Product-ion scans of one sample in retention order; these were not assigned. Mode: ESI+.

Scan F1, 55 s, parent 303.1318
mz: 115.032; 140.022; 195.054; 205.035; 167.037; 206.046; 193.037; 168.031; 116.034; 166.033; 141.024; 168.043; 142.040; 89.023
height: 1000; 371; 238; 160; 134; 124; 106; 96; 93; 61; 58; 57; 56; 50

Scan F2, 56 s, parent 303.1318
mz: 115.053; 140.047; 206.080; 167.067; 141.051; 195.091; 116.056; 168.065; 193.069; 154.067; 127.053; 205.075; 89.037; 169.077
height: 1000; 316; 208; 189; 128; 128; 109; 108; 98; 92; 84; 82; 58; 55

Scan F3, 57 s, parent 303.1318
mz: 115.053; 140.048; 167.064; 116.056; 206.081; 205.076; 141.052; 168.072; 193.077; 182.081; 169.072; 195.087; 83.072; 219.084
height: 1000; 576; 335; 242; 203; 193; 190; 154; 146; 135; 132; 116; 112; 108

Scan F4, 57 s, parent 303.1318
mz: 115.053; 167.063; 140.049; 154.064; 141.053; 205.076; 195.087; 116.057; 207.081; 193.070; 168.062; 206.086; 218.080; 193.082
height: 1000; 359; 242; 193; 186; 154; 149; 127; 117; 104; 97; 97; 86; 81

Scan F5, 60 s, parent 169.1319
mz: 70.055; 97.999; 71.978; 75.009; 58.989; 89.027; 114.024; 68.040; 140.028; 113.018; 63.015; 60.997; 91.023
height: 1000; 682; 625; 570; 563; 542; 380; 340; 339; 218; 195; 157; 42

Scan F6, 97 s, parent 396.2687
mz: 103.052; 292.086; 208.105; 78.034; 57.034; 204.074; 85.061; 70.065; 65.036; 57.059; 293.113; 128.043; 228.076; 207.103
height: 1000; 852; 760; 731; 727; 715; 712; 670; 632; 620; 611; 583; 582; 573

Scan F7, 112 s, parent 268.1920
mz: 167.053; 168.059; 77.030; 118.050; 65.031; 91.043; 128.046; 80.039; 66.037; 117.042; 93.046; 115.041; 181.056; 154.046
height: 1000; 832; 628; 615; 327; 322; 309; 289; 268; 258; 203; 199; 193; 163

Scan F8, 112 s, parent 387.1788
mz: 105.058; 77.030; 79.045; 103.042; 106.061; 91.042; 51.017; 78.032; 80.048; 65.032
height: 1000; 433; 390; 155; 138; 86; 69; 66; 37; 34

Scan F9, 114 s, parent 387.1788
mz: 105.057; 77.028; 79.045; 103.042; 106.060; 51.016; 91.041; 104.045
height: 1000; 350; 350; 210; 151; 88; 63; 50

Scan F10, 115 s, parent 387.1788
mz: 105.058; 77.029; 79.045; 103.043; 106.062; 91.044; 51.016; 80.049; 65.030
height: 1000; 552; 412; 269; 84; 75; 49; 39; 31

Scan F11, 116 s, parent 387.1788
mz: 105.059; 77.030; 79.045; 103.043; 106.060; 91.044; 80.048; 93.059
height: 1000; 564; 481; 188; 107; 105; 47; 40

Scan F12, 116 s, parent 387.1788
mz: 105.058; 77.030; 79.045; 103.042; 91.045; 106.061; 93.060; 78.031; 65.030; 69.027
height: 1000; 492; 378; 128; 101; 83; 50; 35; 35; 31

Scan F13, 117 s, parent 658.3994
mz: 97.017; 57.063; 71.077; 69.061; 95.074; 81.024; 81.060; 85.091; 69.025; 85.020; 83.075; 99.031; 109.088; 57.027
height: 1000; 798; 697; 484; 394; 360; 340; 323; 322; 294; 293; 128; 117; 114

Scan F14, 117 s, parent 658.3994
mz: 97.017; 57.063; 81.024; 69.062; 69.026; 81.061; 55.048; 71.077; 95.074; 85.019; 83.076; 109.087; 85.091; 67.046
height: 1000; 599; 329; 273; 273; 269; 256; 242; 242; 240; 204; 177; 142; 122

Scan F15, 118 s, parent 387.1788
mz: 105.057; 77.029; 79.045; 103.041; 91.041; 104.046; 93.060; 51.016; 65.031; 106.062; 88.011; 53.033
height: 1000; 449; 429; 213; 84; 63; 58; 58; 57; 47; 42; 42

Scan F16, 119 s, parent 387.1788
mz: 105.058; 79.045; 77.030; 103.042; 91.044; 106.060; 65.030; 88.012; 67.047; 104.046
height: 1000; 534; 328; 208; 87; 86; 48; 45; 31; 30

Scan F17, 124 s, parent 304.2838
mz: 56.043; 57.063; 88.066; 74.050; 55.046; 119.076; 58.067; 158.065; 96.962; 68.041; 137.026; 76.021; 203.046; 90.070
height: 1000; 271; 261; 258; 182; 154; 117; 103; 88; 65; 62; 59; 58; 57

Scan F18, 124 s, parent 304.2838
mz: 56.043; 74.050; 60.035; 57.061; 88.063; 57.047; 200.080; 55.045; 72.072; 245.910; 53.031; 106.059; 65.027; 58.053
height: 1000; 398; 352; 330; 256; 157; 123; 113; 108; 90; 86; 73; 60; 50

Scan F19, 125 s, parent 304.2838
mz: 56.043; 88.065; 57.065; 117.030; 69.029; 75.056; 58.056; 263.008; 171.067; 91.030; 65.032
height: 1000; 605; 566; 189; 180; 176; 163; 131; 109; 93; 50

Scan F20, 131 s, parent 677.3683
mz: 73.025; 105.065; 206.075; 130.062; 433.236; 255.092; 370.157; 206.094; 91.014; 69.033; 368.145; 167.065; 222.223; 479.164
height: 1000; 921; 644; 615; 583; 547; 515; 452; 435; 425; 410; 373; 315; 303

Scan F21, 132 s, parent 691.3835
mz: 85.023; 105.030; 149.113; 97.099; 130.058; 119.082; 137.018; 86.093; 347.242; 210.110; 256.059; 271.056; 135.077; 128.055
height: 1000; 867; 854; 844; 779; 630; 543; 488; 470; 437; 429; 409; 365; 346

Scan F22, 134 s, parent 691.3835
mz: 174.125; 224.031; 164.064; 149.067; 288.276; 227.193; 130.058; 297.118; 67.054; 265.112; 57.031; 406.221; 143.073; 357.064
height: 1000; 872; 735; 678; 536; 503; 498; 497; 489; 463; 454; 449; 447; 431

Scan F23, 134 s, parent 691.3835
mz: 166.097; 333.055; 132.078; 239.088; 83.048; 378.181; 71.069; 548.179; 81.069; 139.024; 436.130; 171.096; 189.084; 656.383
height: 1000; 910; 764; 700; 691; 659; 613; 560; 550; 499; 488; 479; 447; 438

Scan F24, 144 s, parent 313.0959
mz: 237.965; 265.971; 264.965; 238.969; 239.981; 266.973; 57.045; 212.976; 213.986; 213.973; 211.969; 240.983; 267.990; 58.041
height: 1000; 879; 762; 516; 364; 205; 202; 157; 129; 117; 107; 104; 102; 89

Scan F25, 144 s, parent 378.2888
mz: 167.003; 184.022; 168.009; 55.030; 107.015; 93.018; 183.014; 92.011; 185.023; 118.004; 80.015; 195.012; 169.016; 119.011
height: 1000; 454; 451; 345; 338; 229; 131; 122; 116; 111; 99; 88; 78; 61

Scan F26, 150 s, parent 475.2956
mz: 57.079; 77.051; 91.071; 251.090; 153.095; 215.065; 152.088; 58.083; 95.066; 105.087; 132.115; 175.048; 78.056; 324.193
height: 1000; 414; 131; 111; 98; 84; 72; 66; 51; 51; 49; 46; 40; 38

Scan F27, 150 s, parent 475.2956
mz: 57.079; 77.051; 153.096; 251.088; 91.068; 95.066; 175.040; 119.102; 252.089; 215.062; 58.082; 156.099; 147.139; 132.113
height: 1000; 261; 142; 139; 126; 98; 93; 70; 59; 58; 50; 44; 39; 35

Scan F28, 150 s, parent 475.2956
mz: 57.080; 77.052; 91.070; 251.087; 95.067; 153.094; 58.083; 175.043; 147.140; 228.168; 157.028; 69.081; 215.057; 81.081
height: 1000; 329; 227; 166; 124; 121; 91; 85; 62; 45; 43; 40; 39; 35

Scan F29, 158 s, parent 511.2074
mz: 57.065; 70.055; 59.040; 95.076; 88.064; 249.086; 58.066; 174.105; 171.057; 129.053; 365.079; 93.063; 69.061; 454.173
height: 1000; 834; 679; 667; 652; 570; 464; 372; 336; 302; 273; 231; 227; 215

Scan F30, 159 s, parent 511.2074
mz: 70.057; 81.058; 86.049; 188.030; 57.061; 57.025; 369.121; 89.064; 109.089; 118.054; 298.105; 342.265; 105.055; 129.053
height: 1000; 273; 208; 203; 200; 173; 169; 165; 165; 154; 131; 118; 113; 107

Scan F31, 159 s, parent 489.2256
mz: 105.059; 79.045; 77.031; 103.041; 106.063; 91.044; 119.035
height: 1000; 164; 137; 93; 61; 59; 44

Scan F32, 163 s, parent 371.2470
mz: 339.184; 340.188; 184.111; 157.087; 325.164; 341.187; 158.095; 182.093; 185.111
height: 1000; 303; 152; 132; 69; 48; 45; 45; 31

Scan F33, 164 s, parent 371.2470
mz: 339.185; 340.189; 157.085; 184.111; 325.168; 182.094; 158.093; 337.164; 324.165; 156.079; 198.123; 341.189
height: 1000; 281; 198; 197; 82; 81; 70; 40; 36; 33; 33; 31

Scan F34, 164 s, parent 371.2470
mz: 339.183; 340.185; 184.109; 157.086; 158.095; 325.166; 182.095; 156.077; 341.187; 341.206
height: 1000; 383; 202; 120; 110; 77; 77; 37; 33; 31

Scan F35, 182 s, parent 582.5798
mz: 57.079; 88.090; 70.077; 71.097; 106.102; 85.115; 69.082; 102.107; 55.063; 72.099; 58.082; 139.132; 81.082; 311.344
height: 1000; 487; 259; 256; 131; 106; 106; 79; 53; 51; 48; 40; 39; 38

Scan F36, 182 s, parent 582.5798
mz: 57.079; 71.098; 70.077; 88.089; 85.115; 106.104; 69.082; 55.063; 95.104; 58.083; 109.118; 97.117; 311.345; 73.042
height: 1000; 416; 387; 327; 130; 101; 97; 92; 82; 80; 75; 64; 60; 59

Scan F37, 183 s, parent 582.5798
mz: 57.079; 88.090; 70.077; 71.096; 85.114; 55.062; 71.081; 67.063; 81.082; 199.167; 60.054; 95.100; 89.092; 80.031
height: 1000; 435; 323; 179; 179; 170; 103; 94; 85; 60; 57; 53; 47; 44

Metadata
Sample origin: Antarctic bacteria
Mass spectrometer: Agilent QTOF
Study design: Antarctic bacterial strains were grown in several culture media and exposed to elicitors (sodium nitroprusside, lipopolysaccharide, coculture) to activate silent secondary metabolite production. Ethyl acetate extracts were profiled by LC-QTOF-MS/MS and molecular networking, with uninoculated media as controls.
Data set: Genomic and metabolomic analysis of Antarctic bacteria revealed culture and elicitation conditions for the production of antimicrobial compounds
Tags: Metabolome, Antarctic, Bacteria
